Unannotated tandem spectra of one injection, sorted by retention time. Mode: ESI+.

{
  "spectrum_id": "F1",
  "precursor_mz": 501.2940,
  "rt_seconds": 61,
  "peaks": [[59.0632,87],[119.0818,57],[156.1417,22],[360.2659,11],[415.2075,47],[501.2920,999]]
}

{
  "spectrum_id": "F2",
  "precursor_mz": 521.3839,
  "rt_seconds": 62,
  "peaks": [[59.0546,36],[89.0609,44],[101.0989,16],[133.0830,80],[145.1211,93],[195.0363,86],[218.0968,68],[219.1725,171],[448.1709,98],[477.2430,67],[504.2375,802],[512.8760,262],[512.8937,122],[521.3864,999]]
}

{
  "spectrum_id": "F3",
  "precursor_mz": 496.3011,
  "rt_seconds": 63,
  "peaks": [[83.0863,39],[100.1155,56],[197.1915,99],[283.1755,119],[496.2998,999]]
}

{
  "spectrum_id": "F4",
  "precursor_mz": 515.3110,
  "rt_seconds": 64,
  "peaks": [[59.0633,108],[100.1137,14],[119.0875,9],[321.2296,7],[321.2401,6],[416.2250,21],[457.2874,10],[497.3033,27],[513.6539,7],[513.7012,5],[515.3129,999]]
}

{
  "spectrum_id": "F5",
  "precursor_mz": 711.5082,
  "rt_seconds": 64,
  "peaks": [[159.1409,16],[163.1057,21],[189.1458,6],[203.1556,18],[470.1273,27],[614.4947,31],[702.9818,55],[711.5034,999]]
}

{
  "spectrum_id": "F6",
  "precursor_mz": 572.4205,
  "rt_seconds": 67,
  "peaks": [[59.0524,16],[89.0621,24],[103.0743,14],[115.1152,14],[133.0857,44],[147.1006,14],[177.1117,20],[221.1404,16],[415.2531,88],[537.4206,21],[555.4088,116],[563.9060,103],[570.5941,17],[572.4283,999]]
}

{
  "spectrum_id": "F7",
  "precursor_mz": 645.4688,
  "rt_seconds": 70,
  "peaks": [[89.0603,41],[147.1064,29],[159.1351,66],[173.1464,25],[189.1489,26],[191.1276,30],[235.1626,59],[270.7043,31],[359.2236,41],[456.3324,41],[541.3618,33],[628.4653,164],[636.9581,96],[645.4670,999]]
}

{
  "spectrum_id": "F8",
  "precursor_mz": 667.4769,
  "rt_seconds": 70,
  "peaks": [[59.0516,17],[59.0711,17],[89.0585,21],[131.1099,13],[159.1359,21],[191.1269,16],[203.1668,24],[292.7216,10],[314.7365,30],[389.1182,22],[473.2649,159],[527.4245,39],[658.9681,14],[667.4772,999]]
}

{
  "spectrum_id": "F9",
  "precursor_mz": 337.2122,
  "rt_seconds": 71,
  "peaks": [[59.0625,999],[59.0836,34],[128.0648,50],[133.0675,99],[174.9265,39],[216.9553,65],[277.0187,24],[279.0947,110],[337.2158,933]]
}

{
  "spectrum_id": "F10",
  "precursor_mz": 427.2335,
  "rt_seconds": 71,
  "peaks": [[59.0633,371],[205.1412,21],[427.2314,999]]
}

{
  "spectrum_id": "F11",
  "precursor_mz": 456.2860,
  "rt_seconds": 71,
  "peaks": [[59.0623,116],[60.0656,13],[98.0986,43],[156.1378,246],[161.1246,17],[279.2358,17],[334.9271,24],[375.3166,19],[398.2362,27],[399.1211,27],[403.3163,33],[439.3191,14],[439.3438,31],[456.2874,999]]
}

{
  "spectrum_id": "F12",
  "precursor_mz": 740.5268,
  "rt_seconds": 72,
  "peaks": [[59.0527,6],[145.1191,24],[217.1753,12],[327.0702,14],[327.0855,14],[344.1993,37],[344.2077,112],[344.3253,7],[358.2146,351],[397.2058,98],[680.2214,21],[722.4113,11],[740.5267,999]]
}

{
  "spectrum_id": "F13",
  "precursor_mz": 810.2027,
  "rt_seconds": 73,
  "peaks": [[157.1019,11],[207.0991,12],[263.1255,57],[397.2011,829],[414.2292,31],[557.1511,31],[616.1765,999],[810.2036,844]]
}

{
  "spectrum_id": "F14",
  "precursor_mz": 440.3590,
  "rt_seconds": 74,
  "peaks": [[57.0727,19],[89.0602,71],[133.0852,58],[133.0988,33],[149.0252,24],[177.1100,84],[195.0408,36],[203.1271,18],[229.2149,19],[283.1746,201],[387.3073,139],[423.2323,106],[423.3321,531],[440.3548,999]]
}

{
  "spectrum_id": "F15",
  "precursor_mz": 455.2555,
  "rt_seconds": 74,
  "peaks": [[59.0623,959],[89.0615,12],[274.9406,21],[391.3564,50],[395.3563,50],[446.8338,106],[455.2516,999]]
}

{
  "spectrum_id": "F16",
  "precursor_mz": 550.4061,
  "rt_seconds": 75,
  "peaks": [[59.0557,34],[119.0468,47],[119.0909,24],[131.1047,26],[159.1356,85],[195.0340,47],[203.1654,32],[265.1101,55],[358.2211,117],[372.7702,87],[533.3850,78],[541.8925,326],[550.4114,999]]
}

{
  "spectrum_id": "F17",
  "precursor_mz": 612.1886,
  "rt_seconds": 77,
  "peaks": [[205.0372,23],[215.1452,22],[223.0490,66],[243.1805,16],[271.2005,62],[279.1152,126],[335.1778,137],[336.1783,19],[483.0309,41],[539.0969,265],[565.1475,13],[595.1580,999],[612.1886,633]]
}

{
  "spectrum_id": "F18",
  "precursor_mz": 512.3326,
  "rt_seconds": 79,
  "peaks": [[89.0589,20],[104.1111,116],[133.0885,36],[184.0763,195],[431.3672,65],[431.3821,65],[441.3676,87],[459.3839,133],[477.3947,514],[494.3105,46],[495.3886,207],[495.4075,115],[512.3292,999]]
}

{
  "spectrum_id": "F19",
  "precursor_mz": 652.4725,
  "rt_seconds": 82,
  "peaks": [[59.0638,36],[113.0669,20],[125.0114,14],[173.1525,17],[184.0740,94],[239.1327,39],[520.3325,57],[567.3410,60],[572.4014,30],[616.2306,31],[625.1985,16],[635.3834,32],[643.9715,32],[652.4665,999]]
}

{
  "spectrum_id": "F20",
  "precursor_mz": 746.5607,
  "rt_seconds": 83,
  "peaks": [[117.0932,27],[159.1363,44],[231.1934,10],[389.0619,37],[558.2849,82],[729.5163,128],[746.5574,999]]
}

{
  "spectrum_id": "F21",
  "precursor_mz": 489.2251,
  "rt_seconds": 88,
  "peaks": [[59.0626,383],[119.0843,23],[120.0889,11],[133.0649,30],[134.0694,17],[135.0822,10],[195.0375,15],[249.1156,44],[250.1162,45],[392.3416,8],[416.2152,38],[431.1769,9],[472.2760,65],[489.2279,999]]
}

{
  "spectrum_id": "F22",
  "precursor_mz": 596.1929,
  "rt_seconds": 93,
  "peaks": [[117.0111,59],[359.0833,52],[377.0975,24],[402.1997,34],[415.1432,99],[419.1912,23],[467.0411,22],[493.1015,79],[496.3371,26],[523.1068,423],[534.2905,118],[549.1622,35],[579.1662,999],[596.1964,336]]
}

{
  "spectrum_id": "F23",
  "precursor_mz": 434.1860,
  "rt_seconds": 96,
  "peaks": [[58.0657,45],[95.0881,41],[119.0837,36],[120.0885,140],[121.0934,48],[134.0365,999],[136.0790,29],[333.0918,46],[399.2111,146],[399.3069,33],[399.3380,67],[417.2139,124],[417.2331,171],[434.1925,832]]
}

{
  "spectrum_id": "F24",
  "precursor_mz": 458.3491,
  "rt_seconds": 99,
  "peaks": [[89.0609,47],[121.0643,81],[133.0839,56],[165.0940,61],[177.1095,42],[209.1149,36],[217.1792,36],[247.2050,46],[291.2390,87],[315.1817,500],[361.3278,49],[400.3360,80],[441.3181,999],[458.3490,942]]
}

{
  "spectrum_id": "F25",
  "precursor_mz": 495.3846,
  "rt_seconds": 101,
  "peaks": [[59.0575,39],[147.0192,123],[184.0751,999],[228.9999,384],[436.1696,265],[477.3730,222],[478.3206,611]]
}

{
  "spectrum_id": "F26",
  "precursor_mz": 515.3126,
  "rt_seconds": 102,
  "peaks": [[104.1067,70],[236.9768,15],[313.2728,26],[316.9467,16],[330.1993,17],[359.1873,18],[419.1945,14],[419.2578,19],[431.1880,21],[478.2542,46],[478.3281,129],[485.7776,49],[496.3347,26],[515.3128,999]]
}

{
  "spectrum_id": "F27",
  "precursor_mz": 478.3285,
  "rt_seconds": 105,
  "peaks": [[163.0132,23],[223.0532,29],[229.0009,63],[271.1985,25],[279.1143,25],[321.0302,67],[337.2771,31],[377.0923,63],[405.1224,93],[419.2534,39],[433.1535,81],[436.1701,104],[461.1850,387],[478.3274,999]]
}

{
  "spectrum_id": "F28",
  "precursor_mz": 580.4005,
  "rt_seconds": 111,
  "peaks": [[104.1081,27],[184.0729,137],[504.3436,53],[520.6954,14],[522.3553,999],[539.1400,12],[580.3967,86]]
}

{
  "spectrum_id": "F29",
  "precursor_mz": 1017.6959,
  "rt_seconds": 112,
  "peaks": [[478.3250,13],[478.3434,5],[496.3377,123],[497.3366,5],[504.3411,14],[519.3251,5],[522.3582,116],[523.3641,9],[544.3499,7],[545.3497,20],[625.4824,6],[1017.6858,999]]
}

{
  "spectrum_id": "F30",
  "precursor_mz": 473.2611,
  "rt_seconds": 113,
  "peaks": [[59.0622,111],[195.0366,88],[471.7401,23],[473.2623,999]]
}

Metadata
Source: Homo sapiens
Study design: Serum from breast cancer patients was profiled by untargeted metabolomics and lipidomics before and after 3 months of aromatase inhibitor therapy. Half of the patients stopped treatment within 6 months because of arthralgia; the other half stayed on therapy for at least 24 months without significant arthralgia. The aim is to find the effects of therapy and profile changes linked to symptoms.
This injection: treatment: before aromatase inhibitor therapy; method: positive mode; clinical group: stopped therapy within 6 months due to arthralgia; material: serum; time: baseline
Data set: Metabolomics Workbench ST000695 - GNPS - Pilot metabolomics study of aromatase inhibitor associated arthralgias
